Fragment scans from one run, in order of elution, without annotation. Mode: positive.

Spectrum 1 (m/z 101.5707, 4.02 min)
DOMINANT [over 30%] at m/z 66.077 / 92.050 / 93.050 / 63.001.
INTERMEDIATE [10 to 30%] at m/z 98.921.

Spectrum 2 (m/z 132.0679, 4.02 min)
DOMINANT [over 30%] at m/z 132.067 / 104.046.
INTERMEDIATE [10 to 30%] at m/z 83.922 / 122.120 / 91.877 / 100.935 / 90.038 / 66.957.
MINOR [up to 10%] at m/z 67.889.

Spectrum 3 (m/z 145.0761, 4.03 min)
DOMINANT [over 30%] at m/z 145.076 / 119.062 / 92.050.
INTERMEDIATE [10 to 30%] at m/z 132.067 / 91.059 / 61.895 / 120.063 / 103.029 / 118.052 / 131.055 / 143.062 / 101.899 / 128.058 / 118.060.

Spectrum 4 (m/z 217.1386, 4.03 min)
DOMINANT [over 30%] at m/z 146.051 / 159.091 / 161.075.
INTERMEDIATE [10 to 30%] at m/z 159.063 / 135.060 / 133.045 / 147.058 / 173.051 / 175.091 / 109.045 / 134.054.
MINOR [up to 10%] at m/z 160.063 / 171.060 / 187.098.

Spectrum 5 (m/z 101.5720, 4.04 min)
DOMINANT [over 30%] at m/z 92.046 / 92.095 / 54.946 / 72.024 / 58.970 / 91.045.

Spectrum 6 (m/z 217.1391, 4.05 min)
DOMINANT [over 30%] at m/z 146.052 / 159.091 / 161.076.
INTERMEDIATE [10 to 30%] at m/z 133.044 / 160.066 / 159.057 / 147.060 / 131.058 / 153.075 / 173.078 / 109.048 / 152.061 / 135.061 / 175.091.

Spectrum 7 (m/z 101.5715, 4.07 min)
DOMINANT [over 30%] at m/z 92.051 / 99.092 / 63.935.

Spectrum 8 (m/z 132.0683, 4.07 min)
DOMINANT [over 30%] at m/z 132.067 / 104.049 / 129.045 / 86.975 / 64.945 / 105.065.
INTERMEDIATE [10 to 30%] at m/z 89.940 / 83.029 / 118.054 / 49.946 / 111.002 / 96.905 / 106.104.
MINOR [up to 10%] at m/z 67.006.

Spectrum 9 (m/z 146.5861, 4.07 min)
DOMINANT [over 30%] at m/z 145.078 / 132.067.
INTERMEDIATE [10 to 30%] at m/z 143.058 / 131.058 / 119.055 / 131.124 / 120.059 / 50.897 / 132.885 / 118.069.

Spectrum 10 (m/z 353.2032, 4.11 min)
DOMINANT [over 30%] at m/z 159.092 / 111.043.
INTERMEDIATE [10 to 30%] at m/z 168.069 / 132.072 / 202.130 / 161.068 / 248.023 / 167.010 / 138.969 / 111.067 / 175.097 / 102.071 / 156.907 / 93.050.

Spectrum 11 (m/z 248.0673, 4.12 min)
DOMINANT [over 30%] at m/z 132.067.
INTERMEDIATE [10 to 30%] at m/z 102.074 / 145.075 / 159.090 / 148.991 / 147.982 / 148.031 / 146.054 / 157.066 / 165.987 / 139.023 / 159.953 / 123.921 / 133.071.

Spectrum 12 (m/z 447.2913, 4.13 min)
DOMINANT [over 30%] at m/z 447.294.
INTERMEDIATE [10 to 30%] at m/z 334.862 / 232.092 / 287.017 / 428.104 / 158.970 / 227.055 / 184.074 / 224.021 / 236.105 / 385.333 / 348.838 / 242.023 / 240.277.

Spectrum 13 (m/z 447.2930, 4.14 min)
DOMINANT [over 30%] at m/z 447.289.
INTERMEDIATE [10 to 30%] at m/z 304.132 / 233.101 / 204.956 / 125.091 / 289.044 / 239.160 / 268.938 / 343.089 / 149.059 / 159.086 / 328.378 / 346.856 / 297.861.

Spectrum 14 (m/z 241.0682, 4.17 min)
DOMINANT [over 30%] at m/z 166.999 / 106.069 / 182.098 / 171.103 / 200.972 / 183.068 / 184.983 / 214.158 / 179.001 / 172.115 / 181.998 / 147.987.
INTERMEDIATE [10 to 30%] at m/z 184.101 / 225.128.

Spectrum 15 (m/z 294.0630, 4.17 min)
DOMINANT [over 30%] at m/z 147.979 / 167.102 / 148.992 / 131.094 / 130.003 / 142.078 / 113.983 / 166.998 / 235.967 / 141.065 / 116.979 / 198.923 / 199.938 / 242.026.

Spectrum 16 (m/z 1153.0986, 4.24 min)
DOMINANT [over 30%] at m/z 232.094.
INTERMEDIATE [10 to 30%] at m/z 233.109 / 250.101 / 237.114 / 849.334 / 984.775 / 666.662 / 784.120 / 1110.584 / 837.720 / 798.920 / 689.706 / 895.223 / 1114.946.

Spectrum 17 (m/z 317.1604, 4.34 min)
DOMINANT [over 30%] at m/z 226.060 / 194.092 / 173.070 / 244.070 / 228.079 / 245.074.
INTERMEDIATE [10 to 30%] at m/z 227.061 / 199.049 / 270.235 / 106.025 / 171.962 / 47.957 / 171.060 / 298.147.

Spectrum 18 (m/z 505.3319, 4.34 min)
DOMINANT [over 30%] at m/z 505.336.
INTERMEDIATE [10 to 30%] at m/z 385.920 / 250.988 / 401.032 / 398.811 / 403.827 / 394.210 / 315.847 / 431.331.
MINOR [up to 10%] at m/z 459.224 / 259.117 / 372.874 / 483.206 / 216.074.

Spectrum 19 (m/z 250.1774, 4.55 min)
DOMINANT [over 30%] at m/z 132.070 / 159.097 / 132.090 / 173.028 / 187.068 / 217.835 / 146.059 / 99.026 / 167.077 / 119.090 / 109.023 / 121.029 / 194.907 / 108.146.

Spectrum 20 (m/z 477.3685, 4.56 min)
DOMINANT [over 30%] at m/z 250.176.
INTERMEDIATE [10 to 30%] at m/z 251.171 / 475.321 / 426.043 / 288.990 / 293.695 / 133.984 / 232.094 / 230.865 / 475.167 / 224.027 / 293.160 / 251.847 / 251.200.

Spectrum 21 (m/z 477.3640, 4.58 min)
DOMINANT [over 30%] at m/z 250.176.
INTERMEDIATE [10 to 30%] at m/z 251.184 / 346.055 / 382.202 / 388.473 / 251.143 / 304.195 / 112.953 / 327.931 / 282.922 / 452.814 / 268.183 / 475.323 / 153.823.

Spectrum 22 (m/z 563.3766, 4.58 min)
DOMINANT [over 30%] at m/z 563.377.
INTERMEDIATE [10 to 30%] at m/z 409.486 / 392.414 / 457.800 / 360.956 / 303.165 / 325.129 / 225.185 / 503.318 / 385.087 / 107.964 / 254.828 / 300.889 / 339.283.

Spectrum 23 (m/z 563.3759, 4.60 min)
DOMINANT [over 30%] at m/z 563.373.
MINOR [up to 10%] at m/z 270.160 / 150.985 / 248.999 / 133.078 / 335.190 / 477.052 / 313.052 / 461.410 / 365.878 / 480.785 / 308.987 / 469.888 / 156.952.

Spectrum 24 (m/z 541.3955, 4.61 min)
DOMINANT [over 30%] at m/z 117.094 / 539.425 / 339.812 / 432.489 / 333.974 / 115.076 / 297.062 / 133.087 / 266.164 / 269.189 / 331.164 / 252.118 / 251.014 / 382.829.

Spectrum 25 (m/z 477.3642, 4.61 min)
DOMINANT [over 30%] at m/z 250.177.
INTERMEDIATE [10 to 30%] at m/z 106.988 / 112.870 / 232.089 / 251.179 / 119.036 / 251.131 / 268.179 / 226.073 / 305.213 / 203.068 / 261.042 / 160.992 / 185.010.

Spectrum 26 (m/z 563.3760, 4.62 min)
DOMINANT [over 30%] at m/z 563.375.
MINOR [up to 10%] at m/z 155.074 / 407.069 / 527.221 / 331.160 / 487.151 / 433.975 / 513.247 / 107.058 / 382.342 / 436.970 / 431.206 / 460.234 / 513.211.

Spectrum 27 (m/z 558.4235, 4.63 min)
DOMINANT [over 30%] at m/z 335.397 / 391.984 / 412.905 / 297.133 / 498.142 / 331.831 / 357.019 / 396.794 / 418.920 / 398.215 / 175.029 / 371.177 / 302.153 / 395.273.

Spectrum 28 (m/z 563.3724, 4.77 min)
DOMINANT [over 30%] at m/z 561.359 / 563.380 / 232.100 / 479.990 / 311.929 / 226.962 / 546.115 / 374.463 / 464.145 / 238.982 / 315.104 / 292.867 / 483.095 / 299.123.

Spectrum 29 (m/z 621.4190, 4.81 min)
DOMINANT [over 30%] at m/z 621.415.
INTERMEDIATE [10 to 30%] at m/z 310.992 / 557.426 / 191.100 / 437.533 / 618.521 / 219.101 / 208.905 / 216.123 / 509.243 / 395.175 / 250.172 / 446.896 / 307.045.

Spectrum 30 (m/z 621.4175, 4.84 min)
DOMINANT [over 30%] at m/z 621.418.
MINOR [up to 10%] at m/z 377.698 / 205.025 / 610.917 / 389.262 / 458.768 / 286.883 / 406.267 / 263.987 / 390.044 / 481.292 / 618.313 / 317.150 / 384.217.

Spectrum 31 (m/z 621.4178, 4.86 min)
DOMINANT [over 30%] at m/z 621.419.
MINOR [up to 10%] at m/z 121.106 / 422.860 / 295.185 / 209.088 / 289.834 / 317.129 / 331.211 / 474.269 / 135.004 / 277.259 / 543.993 / 447.775 / 161.017.

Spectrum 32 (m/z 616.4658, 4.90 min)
DOMINANT [over 30%] at m/z 320.893 / 144.071 / 227.145 / 231.937 / 158.965 / 216.970 / 240.159 / 467.269 / 559.062 / 221.028 / 240.962 / 385.177 / 409.797 / 465.858.

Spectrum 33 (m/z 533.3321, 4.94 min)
DOMINANT [over 30%] at m/z 533.326 / 220.925 / 200.930 / 306.971 / 95.986 / 59.009 / 326.156 / 375.924 / 161.012 / 234.935 / 138.962 / 230.119.
INTERMEDIATE [10 to 30%] at m/z 144.007 / 429.282.

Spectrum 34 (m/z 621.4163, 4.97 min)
DOMINANT [over 30%] at m/z 621.423.
INTERMEDIATE [10 to 30%] at m/z 353.171 / 619.405 / 128.990 / 304.987 / 339.045 / 594.245 / 246.924 / 326.940 / 447.223 / 415.290 / 351.953 / 453.877 / 150.953.

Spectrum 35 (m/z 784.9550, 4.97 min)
DOMINANT [over 30%] at m/z 306.960 / 286.954 / 322.977 / 218.928 / 304.964 / 200.919 / 324.970.
INTERMEDIATE [10 to 30%] at m/z 220.925 / 536.956 / 288.953 / 287.957 / 124.991 / 290.947 / 534.960.

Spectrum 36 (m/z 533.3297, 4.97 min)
DOMINANT [over 30%] at m/z 200.918 / 236.938 / 218.927 / 254.950 / 487.327 / 134.997 / 162.991 / 206.012 / 202.916 / 154.906 / 533.332 / 322.950 / 182.872 / 322.982.

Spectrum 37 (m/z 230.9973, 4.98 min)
DOMINANT [over 30%] at m/z 132.958 / 174.968 / 134.957 / 108.984 / 114.006 / 105.070.
INTERMEDIATE [10 to 30%] at m/z 172.966 / 115.052 / 126.994 / 190.987 / 114.993 / 125.013 / 122.961 / 96.857.

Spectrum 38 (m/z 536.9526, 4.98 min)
DOMINANT [over 30%] at m/z 200.917 / 124.988 / 324.972 / 306.962 / 292.971 / 218.928 / 202.918 / 238.939 / 236.936 / 286.939 / 236.157 / 256.945 / 304.966 / 254.948.

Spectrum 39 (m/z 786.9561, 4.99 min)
DOMINANT [over 30%] at m/z 306.966 / 324.972 / 288.960 / 304.962 / 322.978 / 538.967 / 536.949 / 307.961 / 240.934 / 238.935.
INTERMEDIATE [10 to 30%] at m/z 326.969 / 195.018 / 220.921 / 287.963.

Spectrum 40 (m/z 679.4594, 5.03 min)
DOMINANT [over 30%] at m/z 679.459.
INTERMEDIATE [10 to 30%] at m/z 491.788 / 438.178 / 373.243 / 445.370 / 537.365 / 210.961 / 604.298 / 420.919 / 622.065 / 363.259 / 384.833 / 441.698 / 495.277.

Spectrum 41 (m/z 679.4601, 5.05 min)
DOMINANT [over 30%] at m/z 679.457.
MINOR [up to 10%] at m/z 241.113 / 341.884 / 422.280 / 251.042 / 437.166 / 639.923 / 204.076 / 472.199 / 267.100 / 263.123 / 389.269 / 505.405 / 392.421.

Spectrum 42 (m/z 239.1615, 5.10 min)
DOMINANT [over 30%] at m/z 171.102 / 156.000 / 148.988 / 108.084 / 104.058 / 156.085 / 140.059 / 117.059 / 107.113 / 101.948 / 124.085 / 135.112 / 181.067 / 210.050.

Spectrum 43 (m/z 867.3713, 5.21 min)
DOMINANT [over 30%] at m/z 453.166.
INTERMEDIATE [10 to 30%] at m/z 454.170 / 455.163.
MINOR [up to 10%] at m/z 453.025 / 686.113 / 164.922 / 455.256 / 317.759 / 456.168 / 367.264 / 422.930 / 635.078 / 348.269 / 515.658.

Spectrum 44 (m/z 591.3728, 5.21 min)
DOMINANT [over 30%] at m/z 591.367 / 173.098 / 140.076 / 546.365 / 381.459 / 290.840 / 119.088 / 424.249 / 399.463.
INTERMEDIATE [10 to 30%] at m/z 314.211 / 467.935 / 240.881 / 250.919 / 409.881.

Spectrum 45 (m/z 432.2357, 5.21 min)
DOMINANT [over 30%] at m/z 119.086 / 136.086.
INTERMEDIATE [10 to 30%] at m/z 181.046 / 166.041 / 135.082 / 167.035 / 123.016 / 133.105 / 110.975 / 140.987 / 105.071 / 209.111 / 203.021 / 185.007.

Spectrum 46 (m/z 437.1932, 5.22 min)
DOMINANT [over 30%] at m/z 437.193.
MINOR [up to 10%] at m/z 233.075 / 303.120 / 105.067 / 153.034 / 338.107 / 169.050 / 131.019 / 136.989 / 106.090 / 132.092 / 121.099 / 135.090 / 176.038.

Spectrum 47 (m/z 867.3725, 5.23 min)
DOMINANT [over 30%] at m/z 453.165 / 454.168.
INTERMEDIATE [10 to 30%] at m/z 455.162.
MINOR [up to 10%] at m/z 444.533 / 417.215 / 370.403 / 100.005 / 107.972 / 442.341 / 659.005 / 364.409 / 592.059 / 318.988 / 488.672.

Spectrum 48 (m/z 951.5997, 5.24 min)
DOMINANT [over 30%] at m/z 437.192 / 438.189 / 537.394 / 439.195.
INTERMEDIATE [10 to 30%] at m/z 265.995 / 470.423 / 808.817 / 156.087 / 655.851 / 539.408 / 343.118 / 370.870 / 425.217 / 107.968.

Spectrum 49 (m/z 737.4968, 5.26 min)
DOMINANT [over 30%] at m/z 737.498.
INTERMEDIATE [10 to 30%] at m/z 171.938 / 735.434 / 338.909 / 405.925 / 595.114 / 244.902 / 460.674 / 461.204 / 332.172 / 265.959 / 346.122 / 108.938 / 437.207.

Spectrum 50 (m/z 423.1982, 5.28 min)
DOMINANT [over 30%] at m/z 423.197 / 113.054 / 291.024 / 359.121 / 306.149 / 267.145 / 313.207 / 103.922 / 263.262 / 164.859 / 341.236 / 101.947 / 221.070 / 273.060.

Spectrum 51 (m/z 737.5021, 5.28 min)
DOMINANT [over 30%] at m/z 737.501.
INTERMEDIATE [10 to 30%] at m/z 437.187 / 567.561 / 470.139 / 541.507 / 175.087 / 364.820 / 373.678 / 467.828 / 278.195 / 438.199 / 289.895 / 501.328 / 537.365.

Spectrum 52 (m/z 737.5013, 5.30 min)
DOMINANT [over 30%] at m/z 737.500.
MINOR [up to 10%] at m/z 436.027 / 551.096 / 107.966 / 224.147 / 327.156 / 436.738 / 530.229 / 507.040 / 323.162 / 621.103 / 375.030 / 587.849 / 437.192.

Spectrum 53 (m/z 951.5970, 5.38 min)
DOMINANT [over 30%] at m/z 437.188.
INTERMEDIATE [10 to 30%] at m/z 438.191 / 537.399 / 628.705 / 216.923 / 461.120 / 170.069 / 307.121 / 493.852 / 440.343 / 692.269 / 537.453 / 538.409 / 644.660.

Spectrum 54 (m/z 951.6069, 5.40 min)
DOMINANT [over 30%] at m/z 437.194 / 405.178.
INTERMEDIATE [10 to 30%] at m/z 537.387 / 438.208 / 281.114 / 678.818 / 769.149 / 133.064 / 347.082 / 486.018 / 569.159 / 804.696 / 538.410 / 722.623.

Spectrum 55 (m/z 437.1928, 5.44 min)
DOMINANT [over 30%] at m/z 437.188 / 99.947 / 135.078 / 137.908 / 329.884 / 357.859 / 247.820 / 210.184 / 355.123 / 367.192 / 303.355 / 280.847 / 294.218 / 232.987.

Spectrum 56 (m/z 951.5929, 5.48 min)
DOMINANT [over 30%] at m/z 437.192 / 438.192.
INTERMEDIATE [10 to 30%] at m/z 537.383 / 538.396 / 435.162 / 437.066 / 271.978 / 646.242 / 537.526 / 546.599 / 437.778 / 935.640 / 457.932 / 516.721.

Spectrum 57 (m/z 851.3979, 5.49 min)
DOMINANT [over 30%] at m/z 437.188 / 438.191.
INTERMEDIATE [10 to 30%] at m/z 303.124 / 275.095 / 439.203 / 451.192 / 440.200 / 566.777 / 451.941 / 529.787 / 223.943 / 435.186 / 787.895 / 538.739.

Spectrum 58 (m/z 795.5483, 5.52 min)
DOMINANT [over 30%] at m/z 795.545.
INTERMEDIATE [10 to 30%] at m/z 107.964 / 545.389 / 322.789 / 308.892 / 358.848 / 390.074 / 220.029 / 396.877 / 437.173 / 560.210 / 686.070 / 734.300.
MINOR [up to 10%] at m/z 411.126.

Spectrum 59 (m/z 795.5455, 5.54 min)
DOMINANT [over 30%] at m/z 795.542.
INTERMEDIATE [10 to 30%] at m/z 192.028 / 647.194 / 362.224 / 538.123 / 437.187 / 577.346 / 595.711 / 734.468 / 684.550 / 751.204 / 606.050 / 749.464 / 730.030.

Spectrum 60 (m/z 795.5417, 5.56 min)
DOMINANT [over 30%] at m/z 795.542 / 537.418 / 354.860 / 635.294 / 220.053 / 393.206 / 459.159 / 324.999 / 508.201 / 589.925.
INTERMEDIATE [10 to 30%] at m/z 491.889 / 333.119 / 324.017 / 524.819.

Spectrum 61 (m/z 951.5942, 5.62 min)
DOMINANT [over 30%] at m/z 437.193 / 538.401 / 537.398 / 438.195.
INTERMEDIATE [10 to 30%] at m/z 439.315 / 385.150 / 539.405 / 345.848 / 169.872 / 357.151 / 509.436 / 515.442 / 621.802 / 133.977.

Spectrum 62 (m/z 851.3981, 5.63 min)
DOMINANT [over 30%] at m/z 437.190.
INTERMEDIATE [10 to 30%] at m/z 438.196 / 208.054 / 314.300 / 478.139 / 107.968 / 439.178 / 288.138 / 438.323 / 388.873 / 280.897 / 438.132 / 250.834 / 616.122.

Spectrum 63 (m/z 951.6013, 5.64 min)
DOMINANT [over 30%] at m/z 537.393 / 437.184 / 438.204.
INTERMEDIATE [10 to 30%] at m/z 538.402 / 559.062 / 447.822 / 438.320 / 539.384 / 343.078 / 435.146 / 592.812 / 299.020 / 438.703 / 439.204.

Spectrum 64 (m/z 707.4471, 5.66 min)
DOMINANT [over 30%] at m/z 707.452.
INTERMEDIATE [10 to 30%] at m/z 661.449 / 437.187 / 662.453 / 338.859 / 438.303 / 532.812 / 86.906 / 438.337 / 527.377 / 204.102 / 220.928 / 487.081 / 133.977.

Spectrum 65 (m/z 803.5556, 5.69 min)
DOMINANT [over 30%] at m/z 537.393 / 538.391.
INTERMEDIATE [10 to 30%] at m/z 539.392.
MINOR [up to 10%] at m/z 508.955 / 289.163 / 360.881 / 473.143 / 209.163 / 696.365 / 391.795 / 540.410 / 285.008 / 401.211 / 661.035.

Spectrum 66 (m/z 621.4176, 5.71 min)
DOMINANT [over 30%] at m/z 621.415 / 394.842 / 440.748 / 513.484 / 407.174 / 406.082.
INTERMEDIATE [10 to 30%] at m/z 302.860 / 333.189 / 287.126 / 429.233 / 273.027 / 411.172 / 498.858 / 284.968.

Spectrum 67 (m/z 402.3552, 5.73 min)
DOMINANT [over 30%] at m/z 283.260 / 284.266.
INTERMEDIATE [10 to 30%] at m/z 232.929 / 379.790 / 91.070 / 104.123 / 202.998 / 195.113 / 317.203 / 209.858 / 242.166 / 155.070 / 253.182 / 203.137.

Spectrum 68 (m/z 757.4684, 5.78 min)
DOMINANT [over 30%] at m/z 757.464.
INTERMEDIATE [10 to 30%] at m/z 650.758 / 271.135 / 452.026 / 529.847 / 436.825 / 142.060 / 516.223 / 617.783 / 463.468 / 470.781 / 524.277 / 306.117 / 537.397.

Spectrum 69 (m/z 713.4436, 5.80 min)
DOMINANT [over 30%] at m/z 713.443.
INTERMEDIATE [10 to 30%] at m/z 308.189.
MINOR [up to 10%] at m/z 386.944 / 407.190 / 446.390 / 385.153 / 677.786 / 234.179 / 200.101 / 383.144 / 437.095 / 146.071 / 556.800 / 107.966.

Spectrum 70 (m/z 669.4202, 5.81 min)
DOMINANT [over 30%] at m/z 669.413.
INTERMEDIATE [10 to 30%] at m/z 407.172 / 259.122.
MINOR [up to 10%] at m/z 563.957 / 544.294 / 523.758 / 546.143 / 243.123 / 155.073 / 301.165 / 408.193 / 275.898 / 171.067 / 404.903.

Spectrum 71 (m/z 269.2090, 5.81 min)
DOMINANT [over 30%] at m/z 168.079 / 133.062 / 226.093 / 103.055 / 198.132 / 79.941 / 112.927 / 172.952 / 91.051 / 105.069 / 133.078 / 209.100 / 101.947 / 131.053.

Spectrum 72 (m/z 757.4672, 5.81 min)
DOMINANT [over 30%] at m/z 407.168 / 407.204 / 139.009 / 454.170 / 380.002 / 545.097 / 372.164 / 510.748 / 470.142 / 357.135 / 644.649 / 273.938 / 275.902 / 368.933.

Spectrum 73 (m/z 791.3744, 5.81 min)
DOMINANT [over 30%] at m/z 407.180 / 408.186.
INTERMEDIATE [10 to 30%] at m/z 409.185.
MINOR [up to 10%] at m/z 537.387 / 685.743 / 299.864 / 391.046 / 410.260 / 471.537 / 355.235 / 288.919 / 337.145 / 313.181 / 331.795.

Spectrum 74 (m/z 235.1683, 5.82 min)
DOMINANT [over 30%] at m/z 179.105 / 235.170 / 219.144 / 95.048 / 190.951 / 123.072 / 120.082 / 135.043.
INTERMEDIATE [10 to 30%] at m/z 225.047 / 163.079 / 204.164 / 139.013 / 178.086 / 121.068.

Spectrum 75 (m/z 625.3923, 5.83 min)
DOMINANT [over 30%] at m/z 625.389.
MINOR [up to 10%] at m/z 391.200 / 287.145 / 111.040 / 62.008 / 347.152 / 199.099 / 471.775 / 186.084 / 560.121 / 126.068 / 155.064 / 305.122 / 460.670.

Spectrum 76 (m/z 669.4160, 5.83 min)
DOMINANT [over 30%] at m/z 669.416.
INTERMEDIATE [10 to 30%] at m/z 461.991 / 469.163 / 407.182 / 492.445 / 626.336 / 331.399 / 537.397 / 465.149 / 139.070 / 623.023 / 155.062 / 187.051 / 226.153.

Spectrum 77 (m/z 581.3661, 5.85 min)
DOMINANT [over 30%] at m/z 581.363.
INTERMEDIATE [10 to 30%] at m/z 307.142.
MINOR [up to 10%] at m/z 347.159 / 216.094 / 217.104 / 568.177 / 451.869 / 474.320 / 145.024 / 554.342 / 138.097 / 352.184 / 155.057 / 221.089.

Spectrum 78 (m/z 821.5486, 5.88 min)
DOMINANT [over 30%] at m/z 537.391 / 538.401.
INTERMEDIATE [10 to 30%] at m/z 438.181 / 378.982 / 491.208 / 486.175.
MINOR [up to 10%] at m/z 437.189 / 538.324 / 171.114 / 631.736 / 358.147 / 414.811 / 455.234 / 467.517.

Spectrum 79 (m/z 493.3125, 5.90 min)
DOMINANT [over 30%] at m/z 493.308.
INTERMEDIATE [10 to 30%] at m/z 168.161 / 199.153 / 140.003 / 273.914 / 387.151 / 127.039 / 367.802 / 231.052 / 454.347 / 346.855 / 315.100 / 350.177 / 266.182.

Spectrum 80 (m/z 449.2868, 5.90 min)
DOMINANT [over 30%] at m/z 449.280 / 423.164.
INTERMEDIATE [10 to 30%] at m/z 369.135 / 217.148 / 174.100 / 382.933 / 347.055 / 367.180 / 335.178 / 366.158 / 322.660 / 419.176 / 351.123 / 371.152.

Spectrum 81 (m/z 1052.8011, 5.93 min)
DOMINANT [over 30%] at m/z 537.394 / 538.394.
INTERMEDIATE [10 to 30%] at m/z 385.129 / 539.395 / 524.947 / 184.893 / 283.039 / 290.932 / 371.173 / 520.188 / 805.517.
MINOR [up to 10%] at m/z 404.267 / 406.170 / 538.458.

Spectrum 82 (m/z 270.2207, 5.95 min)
DOMINANT [over 30%] at m/z 171.105 / 185.115 / 172.105 / 270.217 / 143.048 / 185.137 / 96.083 / 182.098 / 236.096.
INTERMEDIATE [10 to 30%] at m/z 199.131 / 267.067 / 243.117 / 134.076 / 207.033.

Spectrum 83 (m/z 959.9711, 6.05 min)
DOMINANT [over 30%] at m/z 537.388 / 335.106 / 739.147 / 694.150 / 422.840 / 425.123 / 669.681 / 289.732 / 956.731 / 298.140 / 357.151 / 872.547 / 502.813 / 521.878.

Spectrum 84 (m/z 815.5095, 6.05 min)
DOMINANT [over 30%] at m/z 815.520 / 537.384 / 301.130.
INTERMEDIATE [10 to 30%] at m/z 257.140 / 463.233 / 551.324 / 705.497 / 352.943 / 455.371 / 538.395 / 296.170 / 507.268 / 133.984 / 293.000.

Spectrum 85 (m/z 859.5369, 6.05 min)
DOMINANT [over 30%] at m/z 859.538.
INTERMEDIATE [10 to 30%] at m/z 442.153 / 257.932 / 588.398 / 128.954 / 855.492 / 198.225 / 586.127 / 164.920 / 464.141 / 779.911 / 442.773 / 537.406 / 344.166.

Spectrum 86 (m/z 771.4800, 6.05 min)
DOMINANT [over 30%] at m/z 771.479.
INTERMEDIATE [10 to 30%] at m/z 119.086 / 250.938 / 186.081 / 331.161 / 549.792 / 685.380 / 351.848.
MINOR [up to 10%] at m/z 111.044 / 260.123 / 341.832 / 412.484 / 390.311 / 542.526.

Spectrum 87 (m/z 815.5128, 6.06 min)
DOMINANT [over 30%] at m/z 815.514.
INTERMEDIATE [10 to 30%] at m/z 537.383 / 729.404.
MINOR [up to 10%] at m/z 730.391 / 458.925 / 508.295 / 301.167 / 200.098 / 247.206 / 639.038 / 287.147 / 502.037 / 201.046 / 370.798.

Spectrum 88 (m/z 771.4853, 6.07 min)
DOMINANT [over 30%] at m/z 771.481.
INTERMEDIATE [10 to 30%] at m/z 707.386 / 271.136 / 271.159.
MINOR [up to 10%] at m/z 127.078 / 371.166 / 328.338 / 523.267 / 546.800 / 695.856 / 588.083 / 226.953 / 718.824 / 372.183.

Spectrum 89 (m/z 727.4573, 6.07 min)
DOMINANT [over 30%] at m/z 727.460.
INTERMEDIATE [10 to 30%] at m/z 700.948 / 200.084 / 117.098 / 347.193 / 641.396 / 577.132 / 273.145 / 537.056 / 463.261 / 507.273 / 172.068 / 429.852 / 449.162.

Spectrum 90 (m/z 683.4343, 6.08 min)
DOMINANT [over 30%] at m/z 683.432.
INTERMEDIATE [10 to 30%] at m/z 388.928 / 146.090 / 175.137 / 639.400 / 680.448 / 416.253 / 221.200 / 156.078 / 590.090 / 127.033 / 597.185 / 227.211 / 408.947.

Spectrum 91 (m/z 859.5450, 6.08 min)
DOMINANT [over 30%] at m/z 537.403 / 107.085 / 859.554 / 252.953 / 537.454 / 418.811 / 677.300 / 502.844.
INTERMEDIATE [10 to 30%] at m/z 363.286 / 685.056 / 723.694 / 344.809 / 727.441 / 818.304.

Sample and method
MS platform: maXis
Extract: methanol
Run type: standard
Dose: 10 µM
Project: NIH Pharmacologically Active Library
